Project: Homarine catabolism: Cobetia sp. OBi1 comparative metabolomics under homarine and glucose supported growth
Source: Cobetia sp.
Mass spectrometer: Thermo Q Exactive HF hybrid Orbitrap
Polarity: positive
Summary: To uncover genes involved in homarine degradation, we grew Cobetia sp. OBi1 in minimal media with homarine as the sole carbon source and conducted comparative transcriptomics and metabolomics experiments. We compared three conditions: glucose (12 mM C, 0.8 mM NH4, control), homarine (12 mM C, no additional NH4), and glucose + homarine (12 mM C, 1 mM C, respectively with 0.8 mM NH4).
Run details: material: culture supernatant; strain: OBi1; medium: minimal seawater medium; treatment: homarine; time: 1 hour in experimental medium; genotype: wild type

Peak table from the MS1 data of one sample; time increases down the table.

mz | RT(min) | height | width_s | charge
131.090 | 3.06 | 6.9e4 | 23 | -
155.045 | 3.06 | 4.2e4 | 20 | -
155.082 | 3.06 | 3.3e4 | 18 | -
187.145 | 3.06 | 2.5e4 | 22 | -
202.217 | 3.06 | 2.5e4 | 10 | -
114.067 | 3.06 | 2.4e4 | 11 | -
219.048 | 3.06 | 2.2e4 | 14 | -
184.181 | 3.08 | 6.9e4 | 154 | -
227.421 | 3.08 | 3.1e4 | 19 | -
237.091 | 3.08 | 2.2e4 | 9 | -
416.374 | 3.08 | 2.1e4 | 8 | -
127.062 | 3.08 | 2.0e4 | 11 | -
164.971 | 3.08 | 2.0e4 | 9 | -
102.092 | 3.09 | 1.9e5 | 20 | -
122.072 | 3.09 | 4.3e4 | 33 | -
302.306 | 3.09 | 3.7e4 | 74 | -
95.019 | 3.09 | 2.9e4 | 47 | -
708.512 | 3.11 | 5.1e4 | 110 | -
172.134 | 3.11 | 2.9e4 | 17 | -
169.002 | 3.11 | 2.8e4 | 20 | -
214.984 | 3.11 | 2.7e4 | 5 | -
156.066 | 3.12 | 4.2e4 | 22 | -
213.066 | 3.12 | 4.1e4 | 49 | -
162.055 | 3.12 | 3.9e4 | 26 | -
343.155 | 3.12 | 3.4e4 | 66 | -
286.118 | 3.12 | 3.0e4 | 10 | -
384.359 | 3.12 | 3.0e4 | 18 | -
207.124 | 3.12 | 2.8e4 | 37 | -
73.085 | 3.12 | 2.7e4 | 6 | -
428.276 | 3.12 | 2.5e4 | 8 | -
342.107 | 3.12 | 2.2e4 | 6 | -
340.268 | 3.14 | 5.6e4 | 80 | -
155.118 | 3.14 | 3.1e4 | 16 | -
189.114 | 3.14 | 2.6e4 | 16 | -
198.149 | 3.14 | 2.3e4 | 15 | -
352.260 | 3.14 | 2.0e4 | 16 | -
62.983 | 3.14 | 2.0e4 | 16 | -
436.343 | 3.15 | 5.0e4 | 127 | -
122.060 | 3.15 | 3.4e4 | 55 | -
72.045 | 3.15 | 3.3e4 | 62 | -
399.109 | 3.15 | 2.5e4 | 26 | -
384.404 | 3.15 | 2.5e4 | 9 | -
150.092 | 3.15 | 2.2e4 | 9 | -
344.229 | 3.15 | 2.2e4 | 5 | -
89.035 | 3.15 | 2.0e4 | 10 | -
176.002 | 3.17 | 8.3e4 | 10 | -
253.129 | 3.17 | 5.5e4 | 18 | -
138.092 | 3.17 | 3.5e4 | 44 | -
174.149 | 3.17 | 3.0e4 | 41 | -
149.060 | 3.17 | 2.0e4 | 9 | -
159.031 | 3.17 | 1.9e4 | 5 | -
270.155 | 3.18 | 4.7e4 | 17 | -
148.051 | 3.18 | 3.5e4 | 10 | -
97.992 | 3.18 | 2.1e4 | 9 | -
93.041 | 3.20 | 1.0e5 | 296 | -
216.096 | 3.20 | 3.1e4 | 8 | -
89.060 | 3.20 | 2.0e4 | 14 | -
133.134 | 3.21 | 2.8e4 | 35 | -
184.134 | 3.21 | 2.4e4 | 27 | -
93.058 | 3.21 | 2.3e4 | 16 | -
75.094 | 3.23 | 2.0e4 | 8 | -
107.086 | 3.25 | 2.7e4 | 13 | -
371.093 | 3.25 | 2.5e4 | 32 | -
372.962 | 3.25 | 2.5e4 | 10 | -
334.311 | 3.25 | 1.9e4 | 11 | -
145.980 | 3.26 | 2.3e4 | 9 | -
126.128 | 3.26 | 2.3e4 | 34 | -
141.102 | 3.26 | 2.1e4 | 9 | -
141.038 | 3.26 | 2.1e4 | 10 | -
233.186 | 3.28 | 6.9e4 | 27 | -
186.067 | 3.28 | 2.9e4 | 34 | -
341.919 | 3.28 | 2.7e4 | 6 | -
721.507 | 3.28 | 2.6e4 | 25 | -
125.097 | 3.28 | 2.5e4 | 14 | -
228.124 | 3.28 | 2.1e4 | 5 | -
136.076 | 3.29 | 3.0e4 | 67 | -
157.170 | 3.29 | 2.6e4 | 9 | -
116.127 | 3.29 | 2.5e4 | 12 | -
134.082 | 3.31 | 3.9e4 | 20 | -
538.120 | 3.31 | 2.4e4 | 9 | -
261.121 | 3.31 | 2.2e4 | 22 | -
361.184 | 3.31 | 1.8e4 | 7 | -
119.061 | 3.32 | 1.2e5 | 10 | -
160.097 | 3.32 | 6.9e4 | 44 | -
132.003 | 3.32 | 3.0e4 | 15 | -
133.076 | 3.32 | 2.8e4 | 14 | -
153.077 | 3.32 | 2.7e4 | 28 | -
139.076 | 3.32 | 2.5e4 | 40 | -
354.099 | 3.34 | 1.5e5 | 100 | -
150.103 | 3.34 | 4.3e4 | 32 | -
192.124 | 3.34 | 4.0e4 | 40 | -
220.170 | 3.34 | 2.9e4 | 20 | -
204.124 | 3.34 | 2.6e4 | 31 | -
254.160 | 3.34 | 2.6e4 | 11 | -
183.102 | 3.34 | 2.4e4 | 20 | -
203.101 | 3.34 | 2.4e4 | 19 | -
185.092 | 3.34 | 2.3e4 | 11 | -
155.118 | 3.34 | 2.2e4 | 11 | -
86.061 | 3.35 | 1.9e5 | 60 | -
324.041 | 3.35 | 3.9e4 | 25 | -
